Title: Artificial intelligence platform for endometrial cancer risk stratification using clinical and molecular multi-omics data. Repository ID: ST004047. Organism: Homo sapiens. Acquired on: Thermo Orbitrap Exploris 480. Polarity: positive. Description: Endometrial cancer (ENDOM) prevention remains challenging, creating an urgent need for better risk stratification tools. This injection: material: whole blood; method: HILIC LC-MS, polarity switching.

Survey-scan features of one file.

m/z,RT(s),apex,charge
273.044,397,1.0e6,-
125.021,397,7.4e5,-
150.014,398,5.7e6,-
332.895,398,4.8e6,-
78.956,398,4.5e6,-
267.111,398,3.3e6,-
414.898,398,3.0e6,-
266.923,398,2.9e6,-
496.901,398,2.9e6,-
300.946,398,2.5e6,-
295.025,398,2.4e6,-
274.911,398,2.3e6,-
234.918,398,2.2e6,-
146.926,398,2.2e6,-
324.907,398,2.0e6,-
177.025,398,2.0e6,-
536.893,398,1.8e6,-
430.929,398,1.8e6,-
618.896,398,1.8e6,-
348.926,398,1.6e6,-
504.888,398,1.6e6,-
602.865,398,1.5e6,-
454.890,398,1.5e6,-
570.916,398,1.4e6,-
213.022,398,1.4e6,-
253.015,398,1.3e6,-
379.007,398,1.3e6,-
340.882,398,1.1e6,-
594.878,398,9.0e5,-
512.875,398,9.0e5,-
242.962,398,4.0e6,-
660.907,398,3.9e6,-
578.904,398,3.3e6,-
390.937,398,3.2e6,-
586.891,398,3.1e6,-
438.916,398,3.0e6,-
512.932,398,2.5e6,-
520.920,398,2.5e6,-
848.874,398,2.4e6,-
766.871,398,2.3e6,-
356.913,398,1.8e6,-
594.935,398,1.7e6,-
337.981,398,1.6e6,-
684.868,398,1.6e6,-
652.919,398,1.6e6,-
304.026,398,1.5e6,-
856.860,398,1.5e6,-
758.884,398,1.4e6,-
708.886,398,1.4e6,-
840.887,398,1.4e6,-
692.856,398,1.4e6,-
790.889,398,1.3e6,-
626.883,398,1.3e6,-
488.914,398,9.6e5,-
382.949,398,9.5e5,-
461.010,398,8.5e5,-
544.880,398,8.3e5,-
472.940,399,5.3e6,-
750.897,399,4.8e6,-
742.910,399,4.8e6,-
668.894,399,4.1e6,-
824.913,399,3.9e6,-
602.922,399,3.9e6,1
314.020,399,3.5e6,-
355.046,399,3.4e6,-
906.916,399,3.4e6,-
816.926,399,2.8e6,-
684.925,399,2.7e6,-
734.923,399,2.4e6,-
546.956,399,2.2e6,-
930.878,399,2.1e6,-
697.914,399,2.1e6,-
766.927,399,1.9e6,-
938.865,399,1.8e6,-
464.952,399,1.8e6,-
1020.867,399,1.7e6,-
1012.880,399,1.4e6,-
922.888,399,1.2e6,-
759.950,399,1.1e6,-
747.998,399,1.0e6,-
478.026,399,9.2e5,-
284.010,399,9.1e5,-
996.906,400,5.0e6,-
914.903,400,5.0e6,1
882.953,400,4.9e6,1
685.934,400,3.3e6,-
988.919,400,2.8e6,-
804.947,400,2.5e6,-
980.934,400,2.4e6,-
779.917,400,2.3e6,-
898.928,400,2.3e6,-
820.919,400,2.2e6,-
775.925,400,2.1e6,-
857.927,400,2.0e6,-
1070.922,400,2.0e6,-
1095.949,400,1.7e6,-
902.922,400,1.7e6,-
628.959,400,1.6e6,-
281.994,400,1.3e6,-
129.957,400,1.3e6,-
812.934,400,1.1e6,-
122.964,400,1.1e6,-
364.047,400,1.1e6,-
665.993,400,1.1e6,-
727.437,400,1.0e6,-
509.948,400,8.7e5,-
528.052,400,7.7e5,-
964.957,400,3.8e6,1
1078.910,400,3.7e6,-
767.937,400,3.5e6,2
1046.962,400,3.1e6,-
531.985,400,2.9e6,-
710.962,400,2.8e6,-
931.943,400,2.7e6,-
845.946,400,2.4e6,-
1055.951,400,2.3e6,-
204.967,400,2.2e6,-
722.942,400,2.0e6,-
861.919,400,1.9e6,2
1160.911,400,1.8e6,-
1050.955,400,1.7e6,-
850.441,400,1.5e6,-
294.964,400,1.5e6,-
560.028,400,1.5e6,-
519.052,400,1.4e6,-
227.991,400,1.3e6,-
437.049,400,1.2e6,-
848.929,400,9.2e5,-
642.032,400,8.5e5,-
130.958,400,7.6e5,-
1136.950,401,4.6e6,1
874.967,401,3.9e6,-
849.940,401,3.5e6,-
751.963,401,3.0e6,-
756.457,401,2.1e6,-
738.917,401,2.0e6,-
927.949,401,1.7e6,-
1128.966,401,1.5e6,-
968.952,401,1.5e6,-
187.006,401,1.4e6,-
148.060,401,1.4e6,-
481.930,401,1.2e6,-
456.944,401,1.0e6,-
792.964,402,5.1e6,-
647.982,402,4.1e6,-
729.986,402,3.5e6,-
401.973,402,2.8e6,-
591.950,402,2.8e6,-
532.981,402,2.2e6,-
763.943,402,2.2e6,-
875.469,402,1.8e6,-
297.013,402,1.6e6,-
793.466,402,1.6e6,-
851.464,402,1.5e6,-
418.005,402,1.4e6,-
472.997,402,4.9e6,-
565.979,402,4.4e6,-
378.012,402,4.3e6,-
189.000,402,3.6e6,-
483.977,402,3.6e6,-
811.988,402,3.5e6,-
601.055,402,2.0e6,-
839.484,402,2.0e6,-
985.992,402,1.8e6,-
957.476,402,1.3e6,-
203.973,402,1.1e6,-
688.958,402,1.0e6,-
714.955,403,5.6e6,2
706.024,403,4.2e6,1
975.995,403,3.0e6,-
870.030,403,2.8e6,1
915.970,403,2.5e6,-
862.987,403,2.3e6,-
584.963,403,1.8e6,-
788.027,403,4.1e6,1
893.992,403,2.9e6,-
78.109,403,2.8e6,-
420.957,403,2.7e6,-
398.975,403,2.4e6,-
376.993,403,2.3e6,-
502.960,403,2.1e6,-
674.456,403,1.9e6,-
1057.996,403,1.8e6,-
1009.954,403,1.7e6,-
752.964,403,1.6e6,-
952.034,404,2.4e6,-
880.988,404,1.9e6,-
613.988,404,1.5e6,-
269.023,404,1.5e6,-
422.953,404,1.3e6,-
669.960,404,1.2e6,-
614.983,404,1.0e6,-
1101.011,405,4.8e6,-
1019.508,405,4.7e6,-
1083.968,405,3.0e6,-
1153.991,405,3.0e6,-
621.473,405,1.9e6,-
310.024,405,8.9e5,-
1071.989,405,5.9e6,1
858.993,405,5.8e6,-
937.505,405,5.4e6,-
568.491,405,5.2e6,-
908.484,405,4.9e6,2
940.997,405,4.5e6,1
833.966,405,3.2e6,1
609.493,405,2.4e6,-
418.988,405,2.3e6,-
105.443,405,2.3e6,-
353.006,405,2.2e6,-
1105.003,405,1.9e6,-
106.997,405,1.7e6,-
172.980,405,1.7e6,-
826.481,406,5.9e6,2
1060.008,406,4.9e6,-
93.669,406,4.8e6,-
500.991,406,4.5e6,-
990.488,406,4.0e6,-
884.021,406,3.9e6,2
96.332,406,3.2e6,-
1142.010,406,3.1e6,-
111.892,406,2.7e6,-
956.972,406,2.6e6,-
527.490,406,1.9e6,-
993.009,406,1.6e6,-
606.956,406,1.5e6,-
944.988,406,1.3e6,-
114.555,406,1.2e6,-
351.021,406,1.0e6,-
121.004,406,1.0e6,-
75.558,406,9.9e5,-
744.478,407,5.9e6,2
84.558,407,4.8e6,-
786.983,407,4.4e6,-
1048.028,407,4.3e6,-
1130.031,407,3.8e6,-
102.781,407,3.3e6,-
662.475,407,3.0e6,-
1072.489,407,2.7e6,-
1089.532,407,2.6e6,-
1022.999,407,2.5e6,-
528.003,407,2.0e6,-
818.974,407,1.9e6,-
654.968,407,1.9e6,-
1125.473,407,1.4e6,-
84.669,407,1.3e6,-
156.042,407,1.2e6,-
855.502,407,5.3e6,-
949.486,407,4.6e6,-
703.476,407,4.0e6,-
1031.488,407,3.7e6,-
87.220,407,3.2e6,-
540.973,407,3.0e6,-
1007.527,407,2.9e6,-
821.986,407,2.7e6,-
739.982,407,2.7e6,-
843.521,407,2.6e6,-
1002.467,407,2.1e6,-
928.032,407,2.1e6,-
458.970,407,1.8e6,-
135.003,407,1.7e6,-
408.960,407,1.7e6,-
456.944,407,1.6e6,-
93.781,407,1.3e6,-
878.961,408,5.5e6,-
569.029,408,4.1e6,-
228.022,408,3.2e6,-
900.978,408,3.1e6,-
802.018,408,3.1e6,-
199.991,408,2.8e6,-
645.937,408,2.6e6,-
678.935,408,2.0e6,-
146.019,408,2.0e6,-
572.966,408,1.8e6,-
550.949,408,1.8e6,-
603.931,408,1.5e6,-
269.992,408,1.4e6,-
78.109,409,3.4e6,-
281.994,409,2.5e6,-
1091.034,409,2.5e6,-
1154.494,409,2.3e6,-
514.957,409,2.2e6,-
1124.971,409,2.1e6,-
780.985,409,1.8e6,-
178.009,409,1.5e6,-
450.977,409,1.5e6,-
487.026,409,5.4e6,-
526.988,409,5.1e6,-
457.969,409,4.5e6,-
960.965,409,4.4e6,-
704.979,409,4.2e6,-
868.986,409,4.0e6,-
269.014,409,3.5e6,-
622.977,409,3.5e6,-
925.525,409,3.0e6,-
582.995,409,3.0e6,-
1113.492,409,2.7e6,-
375.966,409,2.6e6,-
1048.527,409,2.5e6,-
961.466,409,2.3e6,-
186.984,409,2.2e6,-
735.002,409,2.0e6,-
497.964,409,1.8e6,-
298.064,409,1.5e6,-
919.963,410,5.5e6,-
629.037,410,5.5e6,1
711.040,410,5.2e6,1
1060.510,410,4.0e6,-
651.032,410,3.7e6,-
733.036,410,3.6e6,-
793.043,410,3.5e6,-
490.963,410,3.2e6,-
1013.947,410,2.7e6,-
856.006,410,2.4e6,-
1130.532,410,2.4e6,-
736.971,410,2.4e6,-
674.994,410,2.4e6,-
997.972,410,1.8e6,-
568.994,410,1.7e6,-
684.925,410,1.7e6,-
186.986,410,1.4e6,-
244.954,411,5.0e6,-
1001.967,411,5.0e6,-
390.994,411,4.1e6,-
879.462,411,3.4e6,-
838.461,411,3.2e6,-
299.009,411,3.0e6,-
632.952,411,2.8e6,-
198.085,411,2.4e6,-
815.039,411,2.3e6,-
666.001,411,2.2e6,-
748.005,411,2.1e6,-
891.444,411,1.7e6,-
596.928,411,1.6e6,-
246.951,411,1.5e6,-
965.967,411,1.5e6,-
234.918,411,1.0e6,-
1042.968,411,3.9e6,-
673.953,411,3.7e6,2
756.458,411,3.3e6,-
824.971,411,2.5e6,-
817.005,411,2.5e6,-
903.988,411,2.2e6,-
756.996,411,2.2e6,-
899.007,411,1.8e6,-
385.026,411,1.8e6,-
630.082,411,1.8e6,-
668.894,411,1.6e6,-
1114.996,411,1.6e6,-
563.933,411,1.5e6,-
466.076,411,1.4e6,-
549.035,411,1.3e6,-
839.001,411,1.1e6,-
405.023,412,5.9e6,-
814.500,412,3.8e6,-
691.496,412,3.2e6,-
920.465,412,2.2e6,-
1142.513,412,2.0e6,-
981.012,412,1.9e6,-
526.101,412,1.8e6,-
467.029,412,1.7e6,-
824.915,412,1.4e6,-
509.949,412,1.3e6,-
268.979,413,5.1e6,-
198.974,413,4.9e6,-
362.095,413,3.8e6,-
742.968,413,3.6e6,-
281.096,413,2.9e6,-
384.073,413,2.5e6,-
258.110,413,1.9e6,-
759.986,413,1.5e6,-
747.000,413,4.9e6,-
268.984,413,4.5e6,-
664.998,413,3.8e6,2
770.962,413,1.9e6,-
302.074,413,1.6e6,-
608.104,413,1.1e6,-
829.004,414,4.8e6,-
221.019,414,4.6e6,-
870.006,414,3.2e6,2
881.985,414,3.1e6,2
963.990,414,2.9e6,-
911.007,414,2.9e6,1
993.011,414,2.5e6,-
187.006,414,2.4e6,-
841.487,414,2.1e6,-
923.490,414,2.0e6,-
788.504,414,1.8e6,2
876.040,414,1.8e6,-
1005.991,414,1.7e6,-
104.997,414,1.7e6,-
964.492,414,1.5e6,-
624.498,414,1.3e6,-
975.971,414,1.2e6,-
788.003,415,4.8e6,1
1119.042,415,4.0e6,1
706.000,415,3.9e6,2
1143.002,415,3.4e6,1
667.015,415,3.0e6,-
799.983,415,2.7e6,-
858.027,415,2.4e6,1
